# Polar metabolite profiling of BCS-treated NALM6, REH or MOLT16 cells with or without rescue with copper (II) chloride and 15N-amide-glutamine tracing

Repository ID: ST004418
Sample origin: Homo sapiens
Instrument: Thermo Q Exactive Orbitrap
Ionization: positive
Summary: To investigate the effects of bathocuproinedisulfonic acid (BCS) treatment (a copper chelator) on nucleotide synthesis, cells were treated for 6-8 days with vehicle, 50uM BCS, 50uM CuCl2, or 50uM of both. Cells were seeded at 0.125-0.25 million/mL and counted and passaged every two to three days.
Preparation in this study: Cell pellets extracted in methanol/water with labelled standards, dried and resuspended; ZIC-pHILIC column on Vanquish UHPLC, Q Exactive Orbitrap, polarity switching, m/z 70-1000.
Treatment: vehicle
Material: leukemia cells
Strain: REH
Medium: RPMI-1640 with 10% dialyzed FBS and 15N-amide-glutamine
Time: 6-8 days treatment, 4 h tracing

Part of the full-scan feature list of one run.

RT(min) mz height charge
6.18 152.101 1.1e5 -
6.18 101.107 1.1e5 -
6.18 108.056 1.0e5 -
6.18 70.065 8.5e4 -
6.18 180.096 7.5e4 -
6.18 142.134 7.4e4 -
6.18 84.064 7.0e4 -
6.18 202.181 6.9e4 -
6.21 139.098 3.8e5 -
6.21 128.082 2.9e5 -
6.21 144.077 1.8e5 -
6.21 146.060 1.3e5 -
6.21 183.124 1.3e5 -
6.21 171.124 1.3e5 -
6.21 75.055 1.3e5 -
6.21 368.008 7.1e4 -
6.21 194.085 6.8e4 -
6.21 218.066 6.6e4 -
6.23 556.031 3.4e5 1
6.23 181.109 2.5e5 -
6.23 152.082 2.1e5 -
6.23 117.066 1.7e5 -
6.23 164.093 1.5e5 -
6.23 226.017 1.4e5 -
6.23 155.075 1.2e5 -
6.23 217.119 1.1e5 -
6.23 118.065 9.7e4 -
6.23 144.081 9.6e4 -
6.23 209.103 8.5e4 -
6.23 228.232 8.3e4 -
6.23 152.017 7.9e4 -
6.23 477.950 7.9e4 -
6.23 107.066 7.8e4 -
6.25 113.023 8.8e5 -
6.25 158.068 7.8e5 -
6.25 155.069 7.6e5 -
6.25 203.103 7.3e5 -
6.25 109.063 6.3e5 -
6.25 90.055 5.7e5 -
6.25 104.053 4.6e5 -
6.25 131.082 3.0e5 -
6.25 169.109 2.6e5 -
6.25 142.050 2.6e5 -
6.25 137.045 2.3e5 -
6.25 130.159 2.2e5 -
6.25 206.100 2.0e5 -
6.25 131.034 1.9e5 -
6.25 127.087 1.7e5 -
6.25 157.072 1.6e5 -
6.25 177.114 1.6e5 -
6.25 179.129 1.4e5 -
6.25 691.991 1.3e5 -
6.25 219.135 1.3e5 -
6.25 516.038 1.2e5 -
6.25 171.077 1.1e5 -
6.25 360.072 1.1e5 -
6.25 90.547 1.0e5 -
6.25 123.092 9.6e4 -
6.25 171.088 9.2e4 -
6.25 166.053 8.9e4 -
6.25 185.104 8.2e4 -
6.25 225.069 7.1e4 -
6.28 72.044 1.0e5 -
6.30 165.114 7.4e5 -
6.30 138.103 6.9e5 -
6.30 136.087 6.5e5 -
6.30 192.125 4.1e5 -
6.30 76.039 3.7e5 -
6.30 167.129 3.2e5 -
6.30 190.109 3.1e5 -
6.30 176.093 2.8e5 -
6.30 194.140 2.7e5 -
6.30 150.103 2.5e5 -
6.30 155.129 2.4e5 -
6.30 180.125 2.3e5 -
6.30 123.067 1.7e5 -
6.30 129.122 1.4e5 -
6.30 196.156 1.3e5 -
6.30 194.104 1.3e5 -
6.30 172.072 1.3e5 -
6.30 206.140 1.2e5 -
6.30 231.135 9.5e4 -
6.30 182.104 9.1e4 -
6.33 319.064 5.3e5 1
6.33 135.081 2.3e5 -
6.33 210.061 2.0e5 -
6.33 127.098 1.5e5 -
6.33 148.087 1.4e5 -
6.33 135.067 1.4e5 -
6.33 154.990 1.4e5 -
6.33 172.067 1.1e5 -
6.33 134.118 1.1e5 -
6.33 279.091 1.0e5 -
6.33 103.058 7.8e4 -
6.33 158.077 6.8e4 -
6.35 149.082 6.3e5 -
6.35 365.995 5.2e5 -
6.35 217.082 3.2e5 -
6.35 111.067 2.9e5 -
6.35 165.077 2.4e5 -
6.35 213.099 1.7e5 -
6.35 196.043 1.7e5 -
6.35 153.042 1.5e5 -
6.35 352.017 1.3e5 -
6.35 262.091 1.3e5 -
6.35 150.001 1.0e5 -
6.35 139.050 9.2e4 -
6.35 199.072 8.4e4 -
6.35 154.061 8.0e4 -
6.35 161.064 7.0e4 -
6.35 151.058 6.8e4 -
6.37 222.097 7.8e5 -
6.37 99.079 7.0e5 -
6.37 233.076 5.0e5 -
6.37 410.072 4.7e5 -
6.37 428.083 4.6e5 -
6.37 217.045 4.4e5 -
6.37 270.090 3.6e5 1
6.37 154.098 3.6e5 -
6.37 161.082 2.8e5 -
6.37 203.067 2.7e5 -
6.37 140.118 2.6e5 -
6.37 144.113 2.2e5 -
6.37 113.107 2.2e5 -
6.37 166.098 2.1e5 -
6.37 112.051 2.1e5 -
6.37 183.088 2.1e5 -
6.37 114.103 2.0e5 -
6.37 256.056 1.9e5 -
6.37 152.118 1.8e5 -
6.37 168.113 1.6e5 -
6.37 154.134 1.6e5 -
6.37 156.113 1.4e5 -
6.37 170.093 1.4e5 -
6.37 212.038 1.3e5 -
6.37 191.067 1.3e5 -
6.37 111.079 1.2e5 -
6.37 435.937 1.1e5 -
6.37 185.056 1.1e5 -
6.37 116.082 1.0e5 -
6.37 276.070 1.0e5 -
6.37 121.064 1.0e5 -
6.37 152.034 9.7e4 -
6.37 157.109 8.8e4 -
6.37 100.076 8.0e4 -
6.37 189.114 8.0e4 -
6.37 184.108 7.9e4 -
6.37 270.053 6.9e4 -
6.37 191.129 6.7e4 -
6.37 218.139 6.4e4 -
6.45 450.932 4.0e5 -
6.45 174.040 3.7e5 -
6.45 466.907 8.5e4 -
6.47 212.056 3.0e5 -
6.47 104.071 2.8e5 -
6.47 317.096 2.7e5 -
6.47 491.925 7.1e4 -
6.47 197.056 7.0e4 -
6.50 125.107 7.4e4 -
6.50 194.045 7.3e4 -
6.50 312.114 6.8e4 -
6.52 89.071 3.0e5 -
6.55 160.080 1.3e5 -
6.55 304.050 9.0e4 -
6.55 246.108 8.4e4 -
6.55 414.033 7.9e4 -
6.57 434.934 6.8e5 -
6.57 351.009 4.9e5 -
6.57 335.014 2.4e5 -
6.57 189.087 2.4e5 -
6.57 162.113 2.3e5 -
6.57 123.055 2.2e5 -
6.57 230.066 1.6e5 -
6.57 90.547 1.4e5 -
6.57 164.082 1.1e5 -
6.57 459.974 9.8e4 -
6.57 818.927 7.9e4 -
6.57 232.108 7.8e4 -
6.57 278.086 7.1e4 -
6.57 501.002 6.6e4 -
6.59 215.067 1.3e5 -
6.59 128.143 1.2e5 -
6.62 124.091 5.3e5 -
6.62 149.095 1.0e5 -
6.64 155.048 4.0e5 -
6.64 236.149 1.8e5 -
6.64 124.095 1.2e5 -
6.67 152.057 2.5e5 -
6.69 124.082 5.8e5 -
6.69 197.104 2.5e5 -
6.69 99.068 1.9e5 -
6.69 126.094 1.7e5 -
6.69 98.068 9.8e4 -
6.69 179.112 6.7e4 -
6.72 436.931 9.5e4 -
6.74 135.081 2.1e5 -
6.74 72.068 1.5e5 -
6.82 100.063 8.6e5 -
6.82 119.082 7.1e5 -
6.82 124.083 4.1e5 -
